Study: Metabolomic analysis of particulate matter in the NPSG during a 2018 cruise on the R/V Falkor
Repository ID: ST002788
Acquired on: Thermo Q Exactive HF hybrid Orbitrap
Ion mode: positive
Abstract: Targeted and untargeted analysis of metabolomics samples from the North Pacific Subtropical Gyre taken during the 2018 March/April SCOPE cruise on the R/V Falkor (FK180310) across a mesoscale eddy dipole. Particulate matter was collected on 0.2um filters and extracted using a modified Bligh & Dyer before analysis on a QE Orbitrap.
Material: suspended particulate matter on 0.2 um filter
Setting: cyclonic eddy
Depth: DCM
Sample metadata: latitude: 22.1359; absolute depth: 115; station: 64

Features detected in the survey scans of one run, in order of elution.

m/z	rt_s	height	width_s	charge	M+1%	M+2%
154.005	710	3.5e4	10	-	-	-
159.117	711	4.0e4	26	-	-	-
268.154	711	3.5e4	10	-	-	-
325.201	712	4.1e4	33	-	-	-
106.065	713	4.7e4	73	-	-	-
259.118	713	4.2e4	18	-	-	-
422.238	713	4.2e4	19	-	-	-
382.130	713	4.2e4	34	-	-	-
434.239	713	4.0e4	10	-	-	-
404.264	713	3.4e4	11	-	-	-
103.087	714	3.0e5	7	-	-	-
272.970	714	3.0e5	4	-	-	-
112.087	714	2.5e5	5	-	-	-
102.067	714	2.4e5	4	-	-	-
89.071	714	2.3e5	4	-	-	-
96.958	714	2.3e5	4	-	-	-
140.082	714	2.1e5	4	-	-	-
127.087	714	2.0e5	4	-	-	-
113.071	714	1.7e5	5	-	-	-
105.043	714	1.5e5	5	-	-	-
100.087	714	1.5e5	5	-	-	-
115.123	714	1.4e5	585	-	-	-
117.103	714	1.2e5	5	-	-	-
116.118	714	6.1e4	102	-	-	-
139.087	714	5.3e4	70	-	-	-
179.997	714	5.3e4	37	-	-	-
313.164	714	5.0e4	91	-	-	-
94.546	715	2.2e5	28	-	-	-
147.984	715	7.3e4	580	-	-	-
267.976	715	4.1e4	23	-	-	-
185.026	715	3.6e4	7	-	-	-
241.004	715	3.4e4	15	-	-	-
173.993	715	5.5e4	112	-	-	-
390.249	715	3.8e4	9	-	-	-
191.107	717	4.1e4	5	-	-	-
231.116	717	4.0e4	7	-	-	-
360.238	717	3.8e4	5	-	-	-
83.086	717	3.5e4	19	-	-	-
172.116	718	3.8e4	5	-	-	-
126.091	718	3.4e4	19	-	-	-
156.983	720	3.6e4	10	-	-	-
207.138	721	4.1e4	6	-	-	-
285.133	721	4.1e4	16	-	-	-
181.048	722	6.1e4	202	-	-	-
332.170	722	3.7e4	19	-	-	-
237.001	722	3.5e4	8	-	-	-
87.045	723	4.7e4	44	-	-	-
232.118	723	4.3e4	29	-	-	-
83.050	723	3.8e4	26	-	-	-
408.259	723	3.6e4	10	-	-	-
184.105	723	3.4e4	26	-	-	-
120.972	724	3.0e5	4	-	-	-
184.181	724	5.2e4	129	-	-	-
140.067	724	4.2e4	33	-	-	-
153.102	724	4.1e4	13	-	-	-
267.977	724	4.0e4	7	-	-	-
84.045	724	3.9e4	27	-	-	-
202.108	724	3.5e4	13	-	-	-
236.953	725	4.8e4	82	-	-	-
94.546	727	1.9e5	17	-	-	-
239.985	727	8.1e4	195	-	-	-
228.159	727	4.4e4	38	-	-	-
283.283	728	3.9e4	20	-	-	-
289.164	728	3.8e4	17	-	-	-
274.201	728	3.5e4	12	-	-	-
313.143	729	5.2e4	111	-	-	-
337.205	729	4.6e4	21	-	-	-
190.957	729	4.5e4	46	-	-	-
376.196	729	3.6e4	14	-	-	-
244.191	730	5.4e4	72	-	-	-
223.096	730	4.1e4	7	-	-	-
299.185	730	3.8e4	11	-	-	-
153.033	731	6.6e4	143	-	-	-
207.138	731	4.6e4	17	-	-	-
308.207	731	3.7e4	6	-	-	-
253.965	732	7.2e4	103	-	-	-
246.134	732	4.9e4	68	-	-	-
212.986	733	5.9e4	166	-	-	-
368.228	733	3.5e4	7	-	-	-
237.987	735	1.9e5	195	-	-	-
396.037	735	4.1e4	17	-	-	-
267.977	735	3.9e4	18	-	-	-
294.155	736	3.4e4	22	-	-	-
360.238	736	3.6e4	16	-	-	-
158.015	737	8.6e4	183	-	-	-
82.053	737	3.5e4	6	-	-	-
173.117	737	3.5e4	33	-	-	-
231.983	742	1.9e5	64	-	-	-
182.024	742	1.2e5	203	-	-	-
143.067	742	6.7e4	82	-	-	-
233.981	742	5.5e4	120	-	-	-
112.084	742	4.7e4	45	-	-	-
311.185	743	4.3e4	13	-	-	-
184.057	743	4.0e4	6	-	-	-
220.118	743	3.5e4	18	-	-	-
60.058	744	8.0e4	15	-	-	-
175.112	744	4.8e4	71	-	-	-
191.107	744	4.7e4	20	-	-	-
172.116	744	4.4e4	24	-	-	-
143.055	744	4.3e4	61	-	-	-
185.026	744	3.9e4	28	-	-	-
141.014	744	3.3e4	5	-	-	-
172.133	745	5.9e4	108	-	-	-
186.160	745	4.0e4	36	-	-	-
410.238	745	3.8e4	22	-	-	-
117.102	745	3.6e4	16	-	-	-
300.180	745	3.5e4	16	-	-	-
169.050	746	7.3e4	209	-	-	-
171.959	746	6.9e4	199	-	-	-
167.143	746	4.2e4	34	-	-	-
286.165	746	4.1e4	14	-	-	-
278.212	746	4.0e4	19	-	-	-
422.238	746	3.7e4	17	-	-	-
337.204	746	3.5e4	7	-	-	-
243.207	746	3.5e4	9	-	-	-
157.979	746	5.2e4	117	-	-	-
207.102	746	3.8e4	56	-	-	-
102.022	747	7.6e4	205	-	-	-
408.259	747	3.8e4	9	-	-	-
221.117	747	3.6e4	16	-	-	-
60.058	748	9.4e4	4	-	-	-
238.988	748	7.5e4	197	-	-	-
83.050	748	4.0e4	6	-	-	-
264.181	748	4.0e4	18	-	-	-
130.050	748	3.4e4	5	-	-	-
94.546	750	2.0e5	17	-	-	-
113.071	751	2.8e5	4	-	-	-
89.071	751	2.7e5	4	-	-	-
140.082	751	2.5e5	4	-	-	-
109.076	751	2.4e5	4	-	-	-
96.958	751	2.4e5	4	-	-	-
100.087	751	2.1e5	5	-	-	-
127.087	751	2.1e5	4	-	-	-
219.989	751	1.6e5	7	-	-	-
127.098	751	1.1e5	7	-	-	-
138.066	751	8.8e4	5	-	-	-
226.144	751	5.1e4	55	-	-	-
84.045	751	4.7e4	6	-	-	-
84.081	751	4.6e4	26	-	-	-
285.133	751	4.3e4	21	-	-	-
284.988	752	6.4e4	131	-	-	-
152.047	752	5.9e4	112	-	-	-
113.096	752	4.6e4	38	-	-	-
165.064	753	8.9e4	45	-	-	-
192.062	753	8.5e4	42	-	-	-
143.070	753	4.6e4	79	-	-	-
330.191	753	4.4e4	34	-	-	-
93.022	753	4.2e4	10	-	-	-
137.060	753	4.0e4	7	-	-	-
140.107	754	5.0e4	65	-	-	-
149.133	755	5.0e4	98	-	-	-
272.149	755	4.7e4	64	-	-	-
346.186	755	4.3e4	15	-	-	-
228.131	755	4.0e4	16	-	-	-
437.997	755	4.0e4	16	-	-	-
318.155	755	3.6e4	8	-	-	-
264.181	755	3.4e4	9	-	-	-
140.021	756	2.0e5	205	-	-	-
156.983	756	5.2e4	19	-	-	-
231.123	756	4.6e4	88	-	-	-
404.264	756	4.0e4	10	-	-	-
376.197	756	4.0e4	13	-	-	-
95.050	758	8.5e4	89	-	-	-
357.098	758	5.3e4	51	-	-	-
152.036	758	5.2e4	113	-	-	-
267.976	758	4.5e4	7	-	-	-
408.259	758	4.4e4	8	-	-	-
287.149	758	3.9e4	56	-	-	-
396.037	758	3.4e4	8	-	-	-
158.165	758	3.4e4	16	-	-	-
329.158	758	3.4e4	5	-	-	-
382.130	758	5.0e4	25	-	-	-
418.243	758	4.8e4	40	-	-	-
391.284	758	4.8e4	124	-	-	-
275.149	758	4.3e4	10	-	-	-
390.248	758	4.3e4	38	-	-	-
126.103	759	2.8e5	5	-	-	-
130.098	759	2.0e5	5	-	-	-
85.077	759	1.6e5	5	-	-	-
138.103	759	5.3e4	11	-	-	-
84.045	759	3.4e4	11	-	-	-
223.987	760	5.7e4	75	-	-	-
225.123	760	5.1e4	22	-	-	-
335.189	760	4.2e4	23	-	-	-
273.170	760	4.1e4	10	-	-	-
113.096	760	4.0e4	9	-	-	-
268.154	760	3.7e4	24	-	-	-
378.249	760	3.4e4	28	-	-	-
244.935	761	7.7e4	7	-	-	-
93.022	762	5.5e4	24	-	-	-
332.170	762	4.3e4	30	-	-	-
183.113	762	3.4e4	7	-	-	-
216.123	765	4.3e4	18	-	-	-
172.116	765	3.4e4	7	-	-	-
360.238	765	3.4e4	10	-	-	-
101.026	766	7.1e4	205	-	-	-
149.060	766	3.9e4	6	-	-	-
272.185	769	4.1e4	13	-	-	-
297.170	770	5.3e4	92	-	-	-
360.201	770	4.0e4	4	-	-	-
